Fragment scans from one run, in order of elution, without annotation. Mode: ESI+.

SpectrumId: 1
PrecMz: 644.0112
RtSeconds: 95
mz: [248.978,329.963,333.888,370.848,370.947,393.970,451.178,455.986,456.963,540.007,542.008,582.022,599.947,602.023,603.027,604.035,621.883,622.036,637.963,638.000,644.013]
intensity: [6,8,6,7,9,15,5,11,6,16,14,6,5,100,9,7,7,6,6,5,54]

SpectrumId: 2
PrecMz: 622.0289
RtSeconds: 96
mz: [287.946,289.943,290.924,291.940,329.958,331.952,351.959,353.957,373.964,393.970,413.975,415.973,455.987,457.983,475.995,477.988,478.990,540.006,541.008,558.016,559.017,622.029]
intensity: [1,1,1,1,1,2,2,1,1,3,2,2,3,1,4,6,1,15,2,5,1,100]

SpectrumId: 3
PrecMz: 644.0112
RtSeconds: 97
mz: [125.992,207.979,225.955,246.912,248.954,248.987,264.921,280.927,290.003,329.971,353.968,467.835,492.972,518.010,520.002,538.014,540.005,562.001,582.018,597.961,602.024,603.024,604.049,619.982,631.035,641.004,644.010]
intensity: [6,8,5,5,5,5,8,5,5,8,5,5,6,10,6,6,13,7,18,5,100,14,12,10,6,10,97]

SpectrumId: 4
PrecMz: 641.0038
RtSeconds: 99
mz: [186.967,228.793,290.888,313.848,414.968,510.919,518.001,538.010,540.018,542.013,581.967,582.014,601.913,602.023,602.970,603.027,637.976]
intensity: [4,6,6,4,5,4,5,4,4,7,5,11,4,100,5,29,5]

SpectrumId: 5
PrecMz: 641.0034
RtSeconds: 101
mz: [268.925,455.977,530.399,540.019,582.032,583.015,602.023,603.031,630.943,641.001]
intensity: [4,7,5,8,5,5,100,13,5,22]

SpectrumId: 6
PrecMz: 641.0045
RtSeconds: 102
mz: [300.975,371.962,389.994,415.968,454.123,456.000,506.855,518.001,538.014,540.012,561.992,582.005,602.021,603.032,619.968,629.616,638.019,640.997]
intensity: [5,5,5,5,4,6,4,8,8,5,6,11,100,23,4,4,5,21]

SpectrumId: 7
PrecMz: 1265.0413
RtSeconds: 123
mz: [352.972,426.220,468.873,554.764,622.020,643.941,644.019,645.020,1050.942]
intensity: [5,5,5,4,6,14,100,22,5]

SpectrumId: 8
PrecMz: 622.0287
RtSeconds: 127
mz: [125.991,269.937,287.946,289.943,290.928,291.937,329.959,331.952,333.950,351.959,353.954,373.962,393.969,395.964,413.976,415.972,455.988,457.983,475.994,477.988,478.987,540.006,541.008,558.016,622.029]
intensity: [1,1,1,1,1,1,1,2,1,1,1,1,4,1,2,2,3,1,4,6,1,15,2,5,100]

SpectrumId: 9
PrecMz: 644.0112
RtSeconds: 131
mz: [184.971,212.901,262.990,270.000,286.930,287.957,350.958,373.960,377.972,393.963,456.990,518.020,538.004,540.015,562.000,582.014,597.970,599.959,600.893,601.948,602.024,602.156,603.024,622.005,637.981,641.008,641.962,644.012]
intensity: [6,6,7,7,7,6,6,7,6,7,8,17,12,7,8,9,10,12,6,8,100,8,17,8,12,6,6,77]

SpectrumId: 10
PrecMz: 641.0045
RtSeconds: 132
mz: [125.993,131.961,268.901,268.998,533.971,540.008,541.965,562.006,582.016,602.024,603.028,637.983,641.007]
intensity: [4,5,4,5,7,14,6,5,11,100,18,4,9]

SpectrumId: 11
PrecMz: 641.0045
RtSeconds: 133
mz: [218.271,262.116,310.973,324.060,373.245,435.973,461.976,540.003,582.008,602.021,603.027]
intensity: [4,4,6,5,5,5,4,14,8,100,13]

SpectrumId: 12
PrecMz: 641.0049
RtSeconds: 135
mz: [175.010,208.017,455.986,518.010,538.014,582.012,601.858,601.969,602.023,603.041,637.974,640.999]
intensity: [5,5,4,7,7,13,4,6,100,11,7,12]

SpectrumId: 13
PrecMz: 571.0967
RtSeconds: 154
mz: [226.024,293.013,301.072,302.075,303.066]
intensity: [5,15,100,16,5]

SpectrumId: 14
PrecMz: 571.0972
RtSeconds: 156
mz: [226.023,293.014,294.015,301.074,302.073,303.064]
intensity: [6,14,4,100,15,6]

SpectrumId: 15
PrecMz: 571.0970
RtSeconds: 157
mz: [226.026,293.015,301.072,302.073,303.073]
intensity: [6,19,100,17,7]

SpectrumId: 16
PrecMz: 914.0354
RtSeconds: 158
mz: [165.062,213.098,263.048,271.025,292.975,293.012,294.014,295.017,323.060,334.031,441.293,548.233,636.909,644.017,729.916,814.828,885.042]
intensity: [6,6,5,6,12,100,21,10,5,7,6,5,6,20,5,5,5]

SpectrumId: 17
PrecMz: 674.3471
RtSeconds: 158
mz: [101.071,115.091,143.098,143.118,147.075,155.121,226.064,227.068,227.093,233.126,244.076,244.129,245.132,261.119,268.165,310.984,323.049,331.960,356.825,432.248,467.033,504.245,522.003,556.613,674.349]
intensity: [8,7,5,5,22,4,5,10,9,15,4,100,27,16,12,4,5,5,5,5,5,12,5,5,8]

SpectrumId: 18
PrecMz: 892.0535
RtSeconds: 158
mz: [156.011,271.029,540.017,622.028,623.013]
intensity: [30,52,5,100,10]

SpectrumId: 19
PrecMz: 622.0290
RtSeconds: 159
mz: [269.934,287.945,289.941,290.925,291.938,329.959,331.951,351.959,353.954,373.964,393.969,395.962,413.975,415.971,455.987,457.981,475.992,477.987,478.986,540.005,541.008,558.017,622.028]
intensity: [1,1,1,1,1,1,2,1,1,1,4,1,3,3,4,1,3,6,1,15,2,5,100]

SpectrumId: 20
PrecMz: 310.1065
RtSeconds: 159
mz: [210.053,210.090,238.086,239.087,282.074,283.077,310.106]
intensity: [19,9,100,21,30,9,38]

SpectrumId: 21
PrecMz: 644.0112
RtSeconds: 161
mz: [102.045,180.054,209.906,276.919,289.940,393.978,406.974,413.971,429.860,433.984,460.976,468.889,482.277,538.014,540.014,542.006,562.030,582.032,598.982,602.020,602.194,603.023,604.011,639.967,644.010]
intensity: [5,6,5,6,7,8,5,5,5,5,7,6,5,6,6,5,9,8,5,100,7,14,10,8,35]

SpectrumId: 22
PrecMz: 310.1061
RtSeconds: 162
mz: [210.054,210.089,238.086,239.088,282.074,283.076,310.106]
intensity: [15,10,100,15,25,6,43]

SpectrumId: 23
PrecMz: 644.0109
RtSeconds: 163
mz: [108.045,149.946,163.949,164.953,211.039,224.979,228.973,314.171,348.078,350.949,352.031,393.965,455.982,497.123,518.002,518.998,538.000,541.995,543.005,553.014,582.013,602.022,603.024,621.969,636.007,639.969,640.997,644.007]
intensity: [6,7,8,6,5,6,8,6,6,8,6,13,10,6,12,8,5,8,6,6,22,100,20,6,6,7,18,44]

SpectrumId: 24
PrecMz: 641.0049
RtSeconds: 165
mz: [162.011,269.937,412.121,518.006,539.997,562.025,582.011,602.023,603.030,604.034,641.005]
intensity: [5,5,4,6,6,5,5,100,14,4,19]

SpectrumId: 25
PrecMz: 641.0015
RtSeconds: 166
mz: [455.989,518.011,521.983,601.923,602.024,603.028,641.007]
intensity: [6,5,4,8,100,22,13]

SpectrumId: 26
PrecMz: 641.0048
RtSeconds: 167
mz: [243.119,455.995,517.995,538.008,582.010,601.927,602.025,602.988,603.039,641.014]
intensity: [5,5,6,4,6,4,100,5,8,6]

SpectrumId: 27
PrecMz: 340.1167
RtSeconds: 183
mz: [182.059,210.052,215.091,254.046,279.165,282.075,283.077,340.118]
intensity: [15,21,4,19,5,100,25,14]

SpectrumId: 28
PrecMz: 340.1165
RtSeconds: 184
mz: [108.058,131.006,171.031,182.061,183.066,186.059,210.054,226.054,237.068,254.047,255.053,278.058,282.076,283.082,285.070,298.132,313.079,337.212,340.120]
intensity: [7,7,6,37,10,5,25,9,6,23,5,5,100,23,8,5,5,6,11]

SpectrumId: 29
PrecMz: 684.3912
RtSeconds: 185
mz: [131.003,164.023,192.024,213.084,215.097,215.133,230.113,231.115,241.162,243.129,244.140,258.142,316.938,329.178,356.213,357.210,380.941,390.852,392.182,458.905,501.139,565.853,603.024,622.035,623.008,641.404,663.984,682.323]
intensity: [7,7,6,12,9,13,100,11,6,64,14,6,6,9,21,8,7,6,6,6,6,7,7,25,8,8,6,6]

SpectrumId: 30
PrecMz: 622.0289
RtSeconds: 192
mz: [269.936,289.943,329.956,331.952,333.947,351.959,353.953,391.972,393.970,395.965,413.975,415.971,455.987,457.982,475.993,477.988,478.982,540.005,541.006,558.015,622.029]
intensity: [1,1,1,2,1,1,1,1,4,1,2,3,3,1,4,6,1,17,2,5,100]

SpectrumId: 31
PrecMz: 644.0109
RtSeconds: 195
mz: [202.979,203.987,288.932,300.992,310.997,370.955,380.045,455.990,468.871,475.986,483.025,518.013,518.786,520.023,521.997,538.021,539.982,562.016,582.017,597.979,601.966,602.024,603.030,609.368,617.969,637.965,639.974,644.003]
intensity: [6,6,7,6,5,7,7,13,6,7,7,9,6,6,7,6,7,9,21,7,11,100,17,6,9,11,5,59]

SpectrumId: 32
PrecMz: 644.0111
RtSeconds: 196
mz: [173.129,185.112,211.146,229.148,282.971,311.957,333.004,393.966,402.982,414.967,455.981,477.995,518.006,540.005,541.990,544.783,562.003,562.045,582.023,602.023,603.015,617.957,619.962,631.001,639.988,641.500,644.009]
intensity: [5,6,7,6,7,7,7,10,7,8,22,7,6,11,6,5,10,10,28,100,23,6,15,8,14,6,49]

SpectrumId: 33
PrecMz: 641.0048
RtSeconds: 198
mz: [187.101,245.049,266.920,268.976,288.937,362.816,393.953,429.915,536.896,537.992,540.002,551.170,561.999,582.017,602.023,603.018,604.016,622.027]
intensity: [6,4,5,5,4,9,5,6,4,5,5,5,5,7,100,24,5,7]

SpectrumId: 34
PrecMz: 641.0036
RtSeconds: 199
mz: [186.179,237.055,362.965,518.012,540.005,582.005,601.948,602.023,603.026,604.017,622.011,637.961,641.004]
intensity: [4,6,5,4,5,11,8,100,12,5,6,12,10]

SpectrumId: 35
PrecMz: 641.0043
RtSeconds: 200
mz: [455.984,538.012,562.005,582.013,602.024,603.020,622.039,631.993]
intensity: [4,6,4,10,100,16,5,4]

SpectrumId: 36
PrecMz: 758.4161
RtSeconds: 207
mz: [137.064,139.040,140.067,169.095,171.108,199.106,217.132,227.060,227.104,228.108,229.117,245.135,246.126,268.162,269.164,273.159,316.160,344.133,344.182,345.189,346.177,443.226,492.265,588.306,602.014,731.932]
intensity: [4,4,6,5,5,19,33,4,51,9,5,14,5,13,5,5,5,12,100,11,10,5,5,9,5,5]

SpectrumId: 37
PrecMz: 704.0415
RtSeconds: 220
mz: [311.076,333.062,334.065,354.999,355.044,356.046,357.043,385.045,602.026,659.105]
intensity: [9,46,15,10,100,15,6,14,5,8]

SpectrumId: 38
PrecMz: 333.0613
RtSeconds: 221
mz: [120.058,132.056,156.014,156.075,157.025,158.006,171.012,175.005,175.140,187.111,194.016,207.035,253.107,264.012,270.040,284.039,298.972,333.060]
intensity: [6,7,7,6,6,7,7,8,6,6,5,7,5,6,7,6,8,100]

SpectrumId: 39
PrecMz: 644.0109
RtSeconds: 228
mz: [152.022,191.959,200.144,279.166,333.006,371.982,373.969,406.166,456.000,499.988,501.983,517.982,518.012,538.010,540.028,563.029,582.010,602.020,603.025,604.026,639.964,640.995,644.014]
intensity: [5,5,6,6,6,5,6,5,14,8,5,8,12,11,10,8,15,100,16,9,12,8,60]

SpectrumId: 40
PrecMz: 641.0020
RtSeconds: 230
mz: [97.066,252.974,257.171,270.065,289.943,338.107,442.416,458.020,483.925,488.057,517.993,524.998,540.003,542.001,548.897,582.023,602.022,603.031,604.029,637.981,640.997]
intensity: [7,5,4,6,5,4,5,6,6,5,10,6,12,5,5,7,100,16,5,6,9]

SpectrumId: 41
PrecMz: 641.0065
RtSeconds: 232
mz: [129.097,175.030,184.074,218.067,299.076,333.008,368.015,373.987,398.975,443.332,499.016,502.543,518.004,539.990,581.929,582.011,602.023,602.465,603.026,622.016,637.968,640.997]
intensity: [7,5,6,7,5,5,6,6,5,5,5,7,11,6,7,11,100,5,26,5,8,15]

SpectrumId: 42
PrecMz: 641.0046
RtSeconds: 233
mz: [211.141,227.035,230.970,329.950,355.067,400.793,423.181,448.792,462.165,464.834,476.015,502.043,517.997,526.938,538.007,543.015,566.708,571.953,582.016,601.834,601.945,602.026,603.029,604.021,622.052,630.998,641.005]
intensity: [8,5,5,5,6,5,6,5,5,5,6,5,6,5,6,7,5,5,15,5,9,100,12,6,5,6,8]

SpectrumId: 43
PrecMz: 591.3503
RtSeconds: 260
mz: [233.133,234.134,278.189,279.190]
intensity: [22,5,100,18]

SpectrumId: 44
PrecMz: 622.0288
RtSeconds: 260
mz: [125.991,289.942,291.938,329.959,331.952,333.947,349.966,351.960,353.955,393.970,395.963,413.976,415.973,455.986,457.983,475.993,477.988,540.006,541.006,558.016,559.022,622.029]
intensity: [1,1,1,1,2,1,1,1,1,4,1,2,3,3,1,4,6,16,2,5,1,100]

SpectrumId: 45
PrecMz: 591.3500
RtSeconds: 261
mz: [105.073,117.068,118.069,129.068,155.090,191.086,229.070,233.130,234.134,277.869,278.189,279.167,279.198,279.969,289.144,340.865,348.844,350.096,350.158,379.031,426.217,471.129]
intensity: [11,6,8,4,5,14,4,46,9,4,100,8,14,4,6,5,4,7,6,8,5,5]

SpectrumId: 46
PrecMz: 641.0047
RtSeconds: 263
mz: [188.997,191.954,354.967,367.211,440.876,486.961,488.275,562.022,582.028,602.021,603.025,638.974]
intensity: [6,5,6,5,7,6,6,7,7,100,8,6]

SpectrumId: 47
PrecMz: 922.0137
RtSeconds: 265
mz: [258.934,287.947,290.911,426.829,605.730,622.020,638.362,704.936,789.974,902.015,911.225,922.012]
intensity: [3,3,3,3,3,4,3,3,7,3,5,100]

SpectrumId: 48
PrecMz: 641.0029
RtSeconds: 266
mz: [182.081,289.977,312.987,371.988,373.969,430.848,452.066,487.229,525.741,540.018,541.003,581.969,582.020,602.027,603.032,621.968,641.011]
intensity: [6,6,6,7,5,5,5,6,6,7,5,6,11,100,11,6,10]

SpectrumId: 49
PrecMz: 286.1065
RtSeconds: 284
mz: [212.105,268.095,269.098,286.108]
intensity: [11,100,21,12]

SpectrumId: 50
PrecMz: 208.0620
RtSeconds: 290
mz: [122.059,142.067,156.084,167.086,181.089,184.111,189.036]
intensity: [14,16,13,13,17,100,13]

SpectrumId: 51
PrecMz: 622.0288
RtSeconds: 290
mz: [245.934,287.946,289.942,290.928,291.938,311.946,322.104,323.107,331.951,351.960,353.953,373.964,393.969,395.965,413.975,415.970,455.984,457.983,475.993,477.989,478.988,540.005,541.009,558.015,622.029]
intensity: [1,1,1,1,1,1,14,2,2,2,1,1,4,1,2,2,3,1,4,7,1,14,2,5,100]

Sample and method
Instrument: Q Exactive
Material: standard mix
Run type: standard
Project: Coral Organelles
Repository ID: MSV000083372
